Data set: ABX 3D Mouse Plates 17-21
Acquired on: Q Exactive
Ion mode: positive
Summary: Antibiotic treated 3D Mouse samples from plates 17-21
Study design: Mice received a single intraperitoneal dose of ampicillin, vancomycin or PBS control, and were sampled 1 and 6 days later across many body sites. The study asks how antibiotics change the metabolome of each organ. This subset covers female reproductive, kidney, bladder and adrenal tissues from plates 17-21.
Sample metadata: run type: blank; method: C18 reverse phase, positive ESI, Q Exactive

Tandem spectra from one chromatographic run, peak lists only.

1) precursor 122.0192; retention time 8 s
| m/z | rel. int. |
|---|---|
| 60.9868 | 9 |
| 62.9295 | 47 |
| 63.9278 | 9 |
| 69.8913 | 7 |
| 78.9971 | 48 |
| 79.0183 | 8 |
| 80.9454 | 9 |
| 84.9598 | 88 |
| 85.9321 | 9 |
| 97.0076 | 215 |
| 99.0032 | 46 |
| 103.9555 | 8 |
| 104.0087 | 18 |
| 116.9660 | 17 |
| 122.0192 | 999 |

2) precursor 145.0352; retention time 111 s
| m/z | rel. int. |
|---|---|
| 62.9294 | 49 |
| 78.9973 | 20 |
| 84.9598 | 160 |
| 97.0076 | 88 |
| 103.9554 | 24 |
| 104.0086 | 46 |
| 120.9650 | 34 |
| 121.9661 | 241 |
| 122.0192 | 999 |
| 126.9554 | 33 |
| 145.0355 | 20 |

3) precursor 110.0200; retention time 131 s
| m/z | rel. int. |
|---|---|
| 72.9374 | 31 |
| 77.9989 | 193 |
| 86.0065 | 23 |
| 87.0041 | 999 |
| 88.0043 | 119 |
| 90.9477 | 22 |
| 96.0093 | 68 |
| 97.0095 | 49 |

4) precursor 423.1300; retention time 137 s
| m/z | rel. int. |
|---|---|
| 91.9151 | 44 |
| 93.0700 | 41 |
| 114.9757 | 28 |
| 132.1483 | 40 |
| 183.9497 | 32 |
| 195.9277 | 32 |
| 200.2311 | 32 |
| 314.7535 | 38 |
| 333.1306 | 520 |
| 360.0004 | 42 |
| 423.1259 | 999 |

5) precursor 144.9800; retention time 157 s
| m/z | rel. int. |
|---|---|
| 62.9294 | 207 |
| 103.9555 | 118 |
| 121.9661 | 999 |
| 144.9821 | 37 |

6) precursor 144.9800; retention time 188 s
| m/z | rel. int. |
|---|---|
| 62.9294 | 189 |
| 103.9556 | 107 |
| 120.9651 | 30 |
| 121.9661 | 999 |
| 144.9821 | 45 |

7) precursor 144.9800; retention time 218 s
| m/z | rel. int. |
|---|---|
| 62.9295 | 192 |
| 103.9555 | 109 |
| 121.9661 | 999 |
| 144.9823 | 41 |

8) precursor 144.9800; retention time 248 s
| m/z | rel. int. |
|---|---|
| 62.9294 | 194 |
| 103.9555 | 111 |
| 121.9661 | 999 |
| 144.9820 | 40 |

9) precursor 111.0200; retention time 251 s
| m/z | rel. int. |
|---|---|
| 63.0640 | 133 |
| 69.0448 | 163 |
| 70.0654 | 999 |
| 88.0042 | 219 |

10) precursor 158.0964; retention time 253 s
| m/z | rel. int. |
|---|---|
| 90.9769 | 330 |
| 102.0911 | 52 |
| 117.9590 | 40 |
| 158.0965 | 999 |

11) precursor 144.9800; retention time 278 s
| m/z | rel. int. |
|---|---|
| 62.9294 | 182 |
| 103.9555 | 124 |
| 121.9661 | 999 |
| 144.9821 | 40 |

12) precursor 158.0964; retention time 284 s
| m/z | rel. int. |
|---|---|
| 90.9764 | 341 |
| 102.0915 | 56 |
| 158.0963 | 999 |

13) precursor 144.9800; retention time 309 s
| m/z | rel. int. |
|---|---|
| 62.9294 | 225 |
| 103.9556 | 122 |
| 121.9661 | 999 |
| 144.9822 | 42 |

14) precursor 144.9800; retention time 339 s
| m/z | rel. int. |
|---|---|
| 62.9294 | 183 |
| 103.9554 | 121 |
| 121.9660 | 999 |
| 144.9819 | 46 |

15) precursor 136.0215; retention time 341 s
| m/z | rel. int. |
|---|---|
| 60.0517 | 16 |
| 72.0867 | 19 |
| 85.0860 | 20 |
| 94.0656 | 29 |
| 97.9930 | 24 |
| 107.0853 | 31 |
| 109.0761 | 46 |
| 114.0481 | 18 |
| 121.0879 | 27 |
| 136.0215 | 999 |

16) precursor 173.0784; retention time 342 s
| m/z | rel. int. |
|---|---|
| 53.0543 | 50 |
| 66.0453 | 57 |
| 132.0807 | 89 |
| 173.0784 | 999 |

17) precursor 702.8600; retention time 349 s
| m/z | rel. int. |
|---|---|
| 90.9766 | 516 |
| 158.9641 | 591 |
| 226.9514 | 999 |
| 294.9390 | 25 |
| 362.9253 | 116 |

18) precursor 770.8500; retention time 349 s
| m/z | rel. int. |
|---|---|
| 90.9767 | 556 |
| 158.9640 | 567 |
| 160.8703 | 22 |
| 169.9951 | 23 |
| 207.1431 | 26 |
| 226.9513 | 999 |
| 362.9276 | 204 |
| 378.1445 | 25 |
| 430.9142 | 51 |

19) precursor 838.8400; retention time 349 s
| m/z | rel. int. |
|---|---|
| 90.9766 | 520 |
| 97.1356 | 26 |
| 111.0328 | 27 |
| 158.9639 | 566 |
| 226.9513 | 999 |
| 362.9257 | 236 |
| 430.9142 | 142 |
| 588.3884 | 32 |

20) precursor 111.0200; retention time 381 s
| m/z | rel. int. |
|---|---|
| 55.9348 | 123 |
| 68.9628 | 44 |
| 69.9342 | 313 |
| 70.9420 | 453 |
| 70.9581 | 889 |
| 71.9296 | 28 |
| 72.9372 | 59 |
| 77.9988 | 187 |
| 87.0040 | 999 |
| 88.0042 | 887 |
| 88.9524 | 170 |
| 88.9684 | 310 |
| 89.0019 | 156 |
| 90.9477 | 39 |
| 96.0093 | 78 |
| 97.0095 | 417 |
| 98.0070 | 74 |
| 106.9788 | 27 |

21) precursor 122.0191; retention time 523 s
| m/z | rel. int. |
|---|---|
| 56.9651 | 10 |
| 60.9868 | 19 |
| 62.9294 | 44 |
| 63.9278 | 8 |
| 78.9972 | 53 |
| 80.9453 | 9 |
| 84.9598 | 128 |
| 95.0493 | 7 |
| 97.0076 | 241 |
| 99.0032 | 38 |
| 100.0243 | 10 |
| 104.0085 | 35 |
| 105.0698 | 8 |
| 120.0240 | 11 |
| 122.0191 | 999 |

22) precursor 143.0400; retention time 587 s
| m/z | rel. int. |
|---|---|
| 60.9869 | 21 |
| 78.9969 | 65 |
| 84.9597 | 524 |
| 97.0075 | 234 |
| 102.0131 | 107 |
| 102.9703 | 88 |
| 118.9676 | 101 |
| 120.0235 | 999 |
| 120.9650 | 32 |

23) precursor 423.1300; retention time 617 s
| m/z | rel. int. |
|---|---|
| 83.9316 | 31 |
| 93.0699 | 59 |
| 219.1719 | 48 |
| 258.0750 | 38 |
| 290.3377 | 39 |
| 333.1304 | 479 |
| 423.1262 | 999 |

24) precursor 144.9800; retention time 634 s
| m/z | rel. int. |
|---|---|
| 62.9295 | 204 |
| 103.9555 | 123 |
| 121.9662 | 999 |
| 144.9822 | 41 |

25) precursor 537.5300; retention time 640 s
| m/z | rel. int. |
|---|---|
| 160.9780 | 85 |
| 281.2950 | 325 |
| 282.2783 | 999 |
| 283.2815 | 94 |
| 299.3059 | 160 |

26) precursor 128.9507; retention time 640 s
| m/z | rel. int. |
|---|---|
| 55.9349 | 260 |
| 59.9307 | 155 |
| 69.0700 | 35 |
| 70.9584 | 23 |
| 72.9375 | 196 |
| 77.0014 | 235 |
| 85.0070 | 74 |
| 86.0065 | 999 |
| 86.9410 | 45 |
| 88.0758 | 149 |
| 88.9321 | 83 |
| 88.9684 | 39 |
| 90.9478 | 69 |
| 95.0116 | 124 |
| 104.9514 | 22 |
| 106.9428 | 43 |
| 111.9682 | 295 |
| 111.9914 | 22 |
| 112.9663 | 27 |
| 118.9674 | 128 |
| 120.9652 | 27 |
| 128.9505 | 208 |

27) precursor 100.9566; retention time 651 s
| m/z | rel. int. |
|---|---|
| 55.0547 | 24 |
| 59.0607 | 40 |
| 59.9306 | 135 |
| 60.0448 | 999 |
| 71.9587 | 25 |

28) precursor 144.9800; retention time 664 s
| m/z | rel. int. |
|---|---|
| 62.9294 | 218 |
| 103.9555 | 116 |
| 120.9652 | 27 |
| 121.9661 | 999 |
| 144.9821 | 39 |

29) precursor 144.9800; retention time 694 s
| m/z | rel. int. |
|---|---|
| 62.9294 | 181 |
| 103.9554 | 114 |
| 121.9660 | 999 |
| 144.9820 | 37 |

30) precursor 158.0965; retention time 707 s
| m/z | rel. int. |
|---|---|
| 52.9710 | 32 |
| 64.0020 | 37 |
| 90.9769 | 354 |
| 102.0911 | 59 |
| 117.9597 | 77 |
| 158.0965 | 999 |

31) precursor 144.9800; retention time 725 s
| m/z | rel. int. |
|---|---|
| 62.9294 | 206 |
| 103.9555 | 110 |
| 121.9661 | 999 |
| 144.9823 | 51 |

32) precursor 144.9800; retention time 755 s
| m/z | rel. int. |
|---|---|
| 62.9295 | 204 |
| 103.9556 | 114 |
| 121.9661 | 999 |
| 144.9821 | 40 |

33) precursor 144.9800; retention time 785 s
| m/z | rel. int. |
|---|---|
| 62.9294 | 211 |
| 103.9555 | 121 |
| 121.9661 | 999 |
| 144.9823 | 43 |

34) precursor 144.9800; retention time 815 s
| m/z | rel. int. |
|---|---|
| 62.9294 | 191 |
| 103.9555 | 104 |
| 121.9661 | 999 |
| 144.9823 | 41 |

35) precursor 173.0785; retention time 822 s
| m/z | rel. int. |
|---|---|
| 59.6847 | 54 |
| 74.6087 | 66 |
| 97.7296 | 61 |
| 173.0784 | 999 |

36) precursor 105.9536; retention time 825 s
| m/z | rel. int. |
|---|---|
| 51.4826 | 47 |
| 52.8879 | 46 |
| 53.5510 | 43 |
| 56.3735 | 50 |
| 60.8361 | 50 |
| 61.6631 | 45 |
| 61.6668 | 47 |
| 64.9276 | 999 |
| 85.6375 | 58 |

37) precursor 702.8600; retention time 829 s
| m/z | rel. int. |
|---|---|
| 90.9766 | 549 |
| 158.9640 | 557 |
| 226.9515 | 999 |
| 294.9391 | 25 |
| 362.9277 | 144 |

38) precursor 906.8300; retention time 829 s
| m/z | rel. int. |
|---|---|
| 90.9766 | 338 |
| 108.1474 | 34 |
| 136.8688 | 35 |
| 158.9641 | 518 |
| 226.9516 | 999 |
| 247.0902 | 39 |
| 362.9267 | 157 |
| 367.2653 | 36 |
| 430.9135 | 72 |
| 483.7763 | 44 |

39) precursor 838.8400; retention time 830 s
| m/z | rel. int. |
|---|---|
| 54.9826 | 37 |
| 58.8927 | 37 |
| 90.9766 | 380 |
| 146.9820 | 48 |
| 158.9640 | 494 |
| 219.1668 | 44 |
| 226.9516 | 999 |
| 258.2634 | 45 |
| 362.9274 | 202 |
| 430.9166 | 81 |

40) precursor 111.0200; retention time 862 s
| m/z | rel. int. |
|---|---|
| 55.9349 | 124 |
| 68.9628 | 51 |
| 69.9342 | 255 |
| 70.9420 | 436 |
| 70.9581 | 848 |
| 72.9374 | 63 |
| 77.9988 | 186 |
| 87.0040 | 999 |
| 88.0042 | 866 |
| 88.9524 | 138 |
| 88.9684 | 300 |
| 89.0018 | 137 |
| 90.9474 | 50 |
| 96.0092 | 71 |
| 97.0095 | 361 |
| 98.0070 | 81 |
| 106.9789 | 25 |

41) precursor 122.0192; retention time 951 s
| m/z | rel. int. |
|---|---|
| 60.9869 | 16 |
| 62.9294 | 50 |
| 78.9973 | 73 |
| 80.9930 | 10 |
| 81.0745 | 7 |
| 84.9598 | 104 |
| 85.9326 | 9 |
| 93.9446 | 8 |
| 95.0491 | 9 |
| 97.0076 | 234 |
| 99.0032 | 49 |
| 100.0244 | 14 |
| 104.0088 | 36 |
| 116.9660 | 16 |
| 120.0235 | 11 |
| 122.0192 | 999 |
